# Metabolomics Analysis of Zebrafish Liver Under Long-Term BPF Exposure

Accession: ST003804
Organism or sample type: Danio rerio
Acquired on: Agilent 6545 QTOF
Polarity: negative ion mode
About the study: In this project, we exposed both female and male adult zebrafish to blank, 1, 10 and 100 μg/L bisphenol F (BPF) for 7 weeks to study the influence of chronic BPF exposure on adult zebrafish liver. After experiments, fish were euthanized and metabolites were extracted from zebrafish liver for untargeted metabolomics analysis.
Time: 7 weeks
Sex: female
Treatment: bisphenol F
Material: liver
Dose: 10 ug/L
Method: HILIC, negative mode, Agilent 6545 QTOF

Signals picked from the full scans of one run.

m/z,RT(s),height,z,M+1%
254.0,232,8.1e2,-,-
85.0,232,6.8e2,-,-
365.0,232,5.8e2,-,-
347.0,232,5.4e2,-,-
227.0,233,2.0e3,-,-
113.0,233,1.0e3,-,-
229.0,233,7.7e2,-,-
190.0,233,5.5e2,-,-
356.1,234,5.3e2,-,-
191.0,235,1.5e3,-,-
178.1,243,9.0e3,1,7
116.1,243,3.4e3,-,-
162.1,243,1.2e3,-,-
169.1,243,1.1e3,-,-
384.2,246,9.5e2,-,-
267.1,248,1.2e4,1,11
130.1,249,8.8e3,1,7
135.0,249,7.9e3,1,6
160.1,250,1.8e3,-,-
173.0,250,5.6e2,-,-
158.1,251,1.6e3,-,-
264.1,251,8.0e2,-,-
204.1,251,7.5e2,-,-
470.2,251,6.7e2,-,-
202.1,252,1.2e3,-,-
144.1,252,8.5e2,-,-
126.0,254,9.7e2,-,-
320.1,256,1.9e3,1,17
537.7,258,1.4e3,1,41
446.1,258,7.4e2,-,-
538.2,259,7.4e2,-,-
317.0,260,2.7e3,1,12
514.7,260,4.9e2,-,-
315.0,261,5.1e2,-,-
524.7,262,7.7e2,-,-
501.7,262,6.2e2,-,-
346.1,263,1.1e3,-,-
513.7,263,4.7e2,-,-
376.9,265,4.9e2,-,-
299.0,266,3.4e3,1,15
343.1,267,2.0e3,1,21
91.0,268,2.4e3,-,-
126.0,269,1.6e3,-,-
128.0,270,1.0e4,1,6
80.0,270,1.4e3,-,-
277.0,270,7.3e2,-,-
196.1,270,6.3e2,-,-
125.0,271,8.7e4,1,2
315.0,271,3.5e3,1,11
144.0,271,9.5e2,-,-
189.0,273,1.4e4,1,6
179.1,273,5.4e3,-,-
146.0,273,2.9e3,-,-
138.0,273,8.0e2,-,-
187.1,274,1.4e3,-,-
148.0,275,1.4e3,-,-
151.0,275,8.6e2,-,-
91.0,276,4.0e3,-,-
203.1,278,1.8e3,-,-
272.9,279,4.0e3,1,8
140.9,279,1.4e3,-,-
142.9,279,1.4e3,-,-
332.9,279,6.1e2,-,-
80.9,280,1.1e4,-,-
78.9,280,9.3e3,-,-
270.9,280,4.2e3,-,-
252.9,280,3.4e3,1,11
254.9,281,3.6e3,1,13
330.9,281,5.3e2,-,-
202.1,283,1.5e3,-,-
171.0,283,7.7e2,-,-
115.1,283,5.3e2,-,-
366.1,284,5.2e2,-,-
155.0,285,6.7e2,-,-
167.9,285,5.1e2,-,-
153.0,286,1.4e3,-,-
116.9,286,9.1e2,-,-
173.0,287,2.3e3,-,-
194.9,287,1.3e3,-,-
88.0,287,7.4e2,-,-
171.0,287,6.2e2,-,-
155.0,287,5.0e2,-,-
105.0,290,5.4e2,-,-
171.1,291,1.4e3,-,-
286.9,291,6.9e2,-,-
346.9,291,5.8e2,-,-
348.9,291,5.3e2,-,-
210.9,292,2.4e3,-,-
125.9,292,5.5e2,-,-
208.9,293,4.7e3,1,12
173.1,293,1.6e3,-,-
227.0,294,9.1e3,1,7
245.1,294,7.8e2,-,-
131.0,294,6.0e2,-,-
195.8,294,5.9e2,-,-
175.1,294,5.8e2,-,-
97.0,295,1.8e4,-,-
99.0,295,5.8e3,-,-
116.1,295,3.8e3,1,8
229.0,295,2.9e3,-,-
134.9,295,1.2e3,-,-
212.1,295,1.1e3,-,-
132.0,295,1.0e3,-,-
134.9,295,1.0e3,-,-
132.9,295,9.4e2,-,-
226.0,295,6.1e2,-,-
212.0,296,1.9e3,-,-
246.1,296,9.7e2,-,-
197.8,296,6.4e2,-,-
179.1,297,1.7e3,-,-
133.0,297,1.1e3,-,-
149.0,297,9.3e2,-,-
114.1,299,8.3e3,-,-
282.1,301,1.4e3,-,-
123.9,301,6.8e2,-,-
174.0,301,6.0e2,-,-
215.0,302,4.7e2,-,-
135.0,303,5.8e3,-,-
129.0,303,1.8e3,-,-
138.0,304,4.9e3,-,-
312.0,305,7.8e2,-,-
173.0,306,8.6e3,1,7
220.1,306,6.1e2,-,-
310.1,308,1.0e3,-,-
97.0,308,5.0e2,-,-
116.9,309,1.0e3,-,-
245.1,311,6.9e2,-,-
232.9,311,5.0e2,-,-
95.0,314,1.1e4,-,-
173.0,314,3.4e3,-,-
154.9,314,6.4e2,-,-
115.1,315,5.5e2,-,-
165.0,317,5.1e3,-,-
337.9,317,1.5e3,-,-
280.1,320,1.9e3,-,-
354.0,320,4.9e2,-,-
180.1,321,2.0e3,-,-
136.0,321,9.8e2,-,-
184.1,321,5.2e2,-,-
309.0,322,1.4e3,-,-
145.0,322,6.2e2,-,-
339.9,322,6.0e2,-,-
135.0,323,3.1e4,1,4
327.1,323,1.7e3,-,-
239.0,323,7.0e2,-,-
335.0,323,5.0e2,-,-
191.1,324,7.4e2,-,-
303.1,325,7.8e2,-,-
167.0,327,1.2e4,1,4
185.0,327,6.2e2,-,-
335.1,328,3.0e3,1,15
127.1,328,1.4e3,-,-
168.0,328,6.8e2,-,-
154.0,329,7.0e2,-,-
395.1,331,4.0e3,1,15
102.1,331,2.2e3,-,-
371.1,331,5.4e2,-,-
171.0,333,1.9e3,-,-
407.1,333,1.6e3,-,-
403.0,333,1.5e3,-,-
83.0,333,7.6e2,-,-
415.1,334,1.0e4,1,16
99.0,334,3.6e3,-,-
414.1,334,2.0e3,-,-
174.0,334,1.9e3,-,-
307.0,334,6.3e2,-,-
429.1,334,6.0e2,-,-
203.1,335,3.0e5,1,5
185.0,335,6.4e2,-,-
385.0,335,5.4e2,-,-
391.1,337,7.8e3,1,13
104.0,337,4.2e3,-,-
113.0,337,1.9e3,-,-
390.1,337,1.6e3,-,-
383.1,338,4.0e3,1,17
487.1,338,1.2e3,-,-
210.0,338,4.8e2,-,-
101.0,339,2.3e3,-,-
121.0,340,4.7e2,-,-
85.0,341,5.9e2,-,-
242.1,341,5.4e2,-,-
367.1,342,4.5e3,1,14
455.1,342,5.7e2,-,-
376.1,342,5.1e2,-,-
245.0,343,8.1e3,1,7
463.1,343,6.3e2,-,-
215.0,345,3.3e3,1,9
161.0,345,2.5e3,-,-
248.1,345,9.2e2,-,-
191.0,346,2.7e3,-,-
784.2,346,2.1e3,1,24
147.0,346,1.5e3,-,-
361.0,346,1.4e3,1,22
283.0,347,8.9e2,-,-
344.1,347,5.2e2,-,-
190.0,347,5.0e2,-,-
236.1,348,5.7e2,-,-
195.1,349,6.8e3,-,-
209.0,349,1.1e3,-,-
173.0,350,8.8e2,-,-
217.0,351,1.3e3,-,-
227.0,351,9.1e2,-,-
353.1,351,5.4e2,-,-
85.0,352,5.9e2,-,-
179.1,353,2.0e4,1,5
165.0,353,5.0e3,-,-
161.0,353,3.2e3,-,-
225.1,353,5.8e2,-,-
107.0,353,4.8e2,-,-
89.0,354,1.3e4,-,-
119.0,354,6.1e3,1,6
359.1,354,5.9e3,1,12
71.0,354,3.5e3,-,-
101.0,354,2.7e3,-,-
366.1,354,9.9e2,-,-
131.0,354,8.7e2,-,-
149.0,354,7.6e2,-,-
546.2,354,5.6e2,-,-
113.0,355,3.1e3,-,-
547.2,355,2.4e3,-,-
143.0,355,1.9e3,-,-
128.0,355,1.0e3,-,-
160.1,355,8.4e2,-,-
298.1,356,1.2e4,1,10
174.0,356,3.2e3,-,-
310.1,356,7.5e2,-,-
118.1,357,1.6e4,1,4
383.1,357,7.2e2,-,-
87.0,358,2.4e3,-,-
304.1,358,2.2e3,-,-
355.1,358,8.1e2,-,-
310.1,358,6.5e2,-,-
146.0,358,6.2e2,-,-
74.0,358,5.4e2,-,-
124.0,359,1.9e4,-,-
363.1,359,1.6e3,-,-
175.0,360,1.8e5,1,4
351.1,360,9.5e3,1,12
115.0,360,2.3e3,-,-
126.0,361,2.6e3,-,-
358.0,362,5.8e2,-,-
88.0,363,2.4e4,1,3
130.1,363,1.2e4,-,-
300.0,363,6.2e3,1,9
505.1,365,7.4e2,-,-
168.0,366,1.2e3,-,-
374.0,366,8.0e2,-,-
320.1,366,5.5e2,-,-
124.0,367,5.6e5,1,2
249.0,367,6.0e4,1,4
80.0,367,1.3e4,1,4
499.1,367,5.1e3,1,13
624.1,367,1.8e3,-,-
749.1,367,1.1e3,-,-
874.1,368,5.8e2,-,-
381.1,370,2.8e3,1,11
506.1,370,5.0e2,-,-
318.1,371,7.5e3,1,10
171.0,371,5.2e3,-,-
256.1,371,7.2e2,-,-
197.0,371,5.9e2,-,-
302.1,373,5.3e2,-,-
195.0,375,1.4e3,-,-
279.1,379,1.8e3,-,-
808.1,380,1.8e3,1,25
298.0,380,1.3e3,-,-
403.6,380,1.2e3,-,-
271.0,380,4.7e2,-,-
173.0,381,8.7e2,-,-
195.1,382,6.9e3,-,-
154.1,383,1.1e4,1,5
270.1,383,7.7e2,-,-
300.1,384,1.2e3,-,-
365.1,385,9.1e2,-,-
145.1,386,7.2e4,1,4
291.1,387,3.1e3,-,-
127.1,387,1.9e3,-,-
313.1,387,1.4e3,-,-
128.0,387,7.2e2,-,-
101.1,387,4.7e2,-,-
277.1,391,8.3e2,-,-
205.0,391,8.2e2,-,-
131.0,392,1.1e4,1,6
113.0,392,1.2e3,-,-
124.0,393,1.2e3,-,-
114.0,393,7.3e2,-,-
319.0,393,7.2e2,-,-
487.2,394,1.2e3,-,-
337.1,394,1.2e3,-,-
129.0,395,1.3e3,-,-
473.2,395,1.0e3,-,-
116.9,395,5.0e2,-,-
496.2,395,4.7e2,-,-
664.1,396,3.6e3,1,23
161.0,396,2.9e3,-,-
191.0,396,2.6e3,-,-
286.1,396,9.6e2,-,-
341.1,396,9.4e2,-,-
305.0,396,5.0e2,-,-
147.0,397,2.1e3,-,-
104.0,397,1.3e3,-,-
209.0,397,1.0e3,-,-
688.2,398,1.0e3,-,-
453.1,399,9.7e2,-,-
175.0,399,6.8e2,-,-
346.1,400,1.7e4,1,11
458.0,400,7.0e2,-,-
189.0,400,5.7e2,-,-
173.0,401,7.4e2,-,-
111.0,402,6.0e3,-,-
79.0,402,3.3e3,-,-
653.1,402,1.5e3,1,31
418.1,402,1.4e3,-,-
306.1,404,1.1e5,1,7
613.2,405,2.2e3,1,20
152.5,405,7.2e2,-,-
272.1,405,6.6e2,-,-
146.0,408,3.9e4,1,4
102.1,408,2.2e3,-,-
293.1,408,5.5e2,-,-
540.1,409,2.5e3,1,18
128.0,409,1.1e3,-,-
969.2,409,5.6e2,-,-
766.1,409,5.3e2,-,-
809.2,409,4.8e2,-,-
662.1,410,9.5e3,1,19
179.1,410,7.5e2,-,-
214.1,411,3.0e3,-,-
488.2,411,2.1e3,1,20
131.1,411,1.8e3,-,-
225.1,413,9.6e2,-,-
255.2,414,7.6e2,-,-
474.1,415,1.7e3,-,-
204.1,415,8.9e2,-,-
194.9,415,5.5e2,-,-
174.0,416,3.5e3,-,-
185.1,416,4.8e2,-,-
83.0,416,4.7e2,-,-
265.1,417,1.2e3,-,-
231.1,417,1.0e3,-,-
213.1,417,9.2e2,-,-
203.1,417,6.4e2,-,-
132.0,419,5.5e4,1,4
115.0,419,8.3e2,-,-
88.0,421,2.8e3,-,-
103.0,421,6.9e2,-,-
244.1,422,2.0e4,1,6
182.1,422,5.1e3,-,-
228.1,422,1.8e3,-,-
123.0,422,1.7e3,-,-
167.0,422,1.1e3,-,-
168.0,422,8.1e2,-,-
427.1,422,5.1e2,-,-
97.0,423,1.8e4,-,-
79.0,423,3.1e3,-,-
96.0,423,2.0e3,-,-
124.0,423,7.3e2,-,-
548.2,423,7.2e2,-,-
280.0,423,6.5e2,-,-
168.0,425,9.6e2,-,-
179.1,426,7.3e2,-,-
117.0,427,3.4e3,-,-
154.1,427,9.2e2,-,-
171.0,429,5.6e3,-,-
134.0,429,8.0e2,-,-
209.0,429,5.4e2,-,-
304.0,429,5.3e2,-,-
91.0,431,1.8e3,-,-
147.0,432,2.9e3,-,-
558.1,433,6.7e3,1,14
323.0,433,3.1e3,1,11
145.0,435,5.0e3,1,6
101.0,435,1.2e3,-,-
693.2,436,5.6e2,-,-
171.0,437,2.5e3,-,-
189.1,437,1.3e3,-,-
487.1,438,7.4e2,-,-
443.1,439,5.9e2,-,-
606.1,441,2.1e4,1,14
190.0,441,2.5e3,-,-
172.0,442,1.4e3,-,-
210.0,443,3.1e3,-,-
347.0,445,2.0e4,1,10
426.0,445,1.0e4,1,9
851.2,445,5.0e2,-,-
341.1,446,3.7e3,1,13
161.0,446,2.4e3,-,-
425.1,446,6.8e2,-,-
383.1,446,5.3e2,-,-
503.2,447,7.2e3,1,20
613.1,448,6.3e2,-,-
601.1,450,6.6e2,-,-
229.0,452,5.6e2,-,-
196.9,453,6.0e2,-,-
97.0,454,1.1e4,-,-
194.9,454,1.5e3,-,-
292.9,454,1.2e3,-,-
140.0,454,1.0e3,-,-
115.0,455,4.8e3,-,-
71.0,455,7.6e2,-,-
